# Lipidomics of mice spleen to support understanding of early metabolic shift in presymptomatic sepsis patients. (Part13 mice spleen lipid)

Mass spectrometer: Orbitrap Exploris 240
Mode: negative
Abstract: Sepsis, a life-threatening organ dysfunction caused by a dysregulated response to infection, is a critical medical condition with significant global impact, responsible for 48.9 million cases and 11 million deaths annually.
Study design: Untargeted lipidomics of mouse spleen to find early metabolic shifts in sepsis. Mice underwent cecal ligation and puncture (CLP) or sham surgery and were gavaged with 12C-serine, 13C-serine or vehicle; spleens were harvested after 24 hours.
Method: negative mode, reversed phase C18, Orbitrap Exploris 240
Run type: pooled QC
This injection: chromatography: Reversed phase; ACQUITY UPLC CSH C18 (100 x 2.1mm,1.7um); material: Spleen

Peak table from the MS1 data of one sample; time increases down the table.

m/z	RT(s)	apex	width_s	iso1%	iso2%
856.537	569	3.7e5	13	41	-
934.533	569	1.1e6	14	52	-
794.547	571	7.0e5	14	-	-
655.068	571	6.6e5	10	-	-
940.550	571	5.3e5	15	-	-
874.569	571	2.9e5	14	40	-
980.132	572	2.6e6	14	92	-
1025.203	572	6.3e5	10	-	-
203.087	572	4.9e5	13	-	-
1004.217	572	3.5e5	11	95	78
796.547	572	2.7e5	18	-	-
982.135	573	2.8e6	14	56	35
990.166	573	2.1e6	10	90	65
933.213	573	8.8e5	12	71	91
890.252	573	5.2e5	8	44	28
656.069	573	4.9e5	9	63	-
975.262	573	3.0e5	12	-	-
893.200	573	2.9e5	3	-	-
1011.195	573	2.8e5	9	75	89
202.079	573	1.6e6	12	11	-
1043.180	573	4.5e5	10	83	104
889.197	574	2.4e6	8	80	71
1009.123	574	1.5e6	14	58	26
954.123	574	8.9e5	12	-	-
745.115	574	6.8e5	10	76	60
889.251	574	5.2e5	9	-	-
956.122	574	4.3e5	10	54	20
970.108	575	2.3e6	14	79	-
921.150	575	2.2e6	8	85	76
863.163	575	1.7e6	8	81	70
977.170	575	1.7e6	12	83	68
875.145	575	1.5e6	8	-	-
876.145	575	1.3e6	8	88	44
966.202	575	5.0e5	22	-	-
667.141	575	4.5e5	7	67	45
937.208	575	3.1e5	10	-	-
970.203	575	1.5e6	13	88	82
750.543	575	1.4e6	12	50	-
960.078	575	7.4e5	10	79	-
849.110	575	3.9e5	7	76	66
996.095	576	2.1e6	12	92	105
801.126	576	1.4e6	13	78	-
962.079	576	1.1e6	10	57	68
597.100	576	5.1e5	12	38	-
981.226	577	1.4e6	12	89	87
595.100	577	1.2e6	12	-	-
596.101	577	7.5e5	12	-	-
949.178	577	4.9e5	15	-	-
760.528	577	3.3e5	10	-	-
1018.202	578	4.9e5	10	-	-
1051.197	578	2.8e5	7	76	-
1080.143	579	7.4e5	10	98	86
1072.110	579	6.4e5	7	63	46
1070.113	579	5.3e5	9	93	-
774.544	580	6.6e5	12	52	-
1019.200	580	5.3e5	10	67	-
1017.202	580	4.5e5	9	-	-
1095.219	580	7.3e5	10	94	91
766.539	582	1.8e6	10	47	15
572.481	582	1.6e6	8	39	34
661.369	582	5.3e5	8	35	65
681.427	582	3.6e5	10	-	-
788.544	583	2.3e6	13	51	-
599.500	583	9.2e5	8	39	12
671.398	583	5.0e5	8	47	40
650.497	584	1.1e6	7	46	14
221.025	584	4.9e5	42	-	-
299.002	584	3.0e5	42	-	-
789.144	585	5.3e5	11	73	67
1013.089	586	1.7e6	8	98	92
743.139	586	1.6e6	11	68	57
297.047	586	1.0e6	14	-	-
877.214	586	8.3e5	10	74	66
967.181	586	6.2e5	12	-	-
256.955	586	5.7e5	46	-	-
1131.133	586	3.1e5	12	87	93
1052.536	586	3.0e5	11	58	-
461.116	586	1.3e6	10	40	24
1247.103	586	3.0e5	10	101	-
1042.123	587	1.1e6	20	57	38
997.077	587	1.1e6	14	-	-
1050.150	587	1.0e6	6	94	84
995.075	587	1.0e6	12	-	-
984.549	587	5.9e5	12	61	-
507.121	587	5.4e5	10	42	27
1066.073	587	5.4e5	8	82	92
857.600	587	4.7e5	10	-	-
1008.105	587	4.6e5	9	-	-
1032.091	587	4.5e5	28	-	-
1082.124	587	4.0e5	3	-	-
1266.027	587	3.6e5	7	104	-
1276.056	587	2.9e5	4	85	84
593.122	588	1.3e6	10	54	23
445.085	588	4.3e5	12	47	26
922.578	588	1.1e6	12	50	-
969.173	588	4.9e5	12	46	27
920.497	588	4.5e5	12	51	-
844.562	588	4.2e5	12	54	-
990.565	588	3.0e5	12	-	-
858.526	589	7.3e5	11	55	18
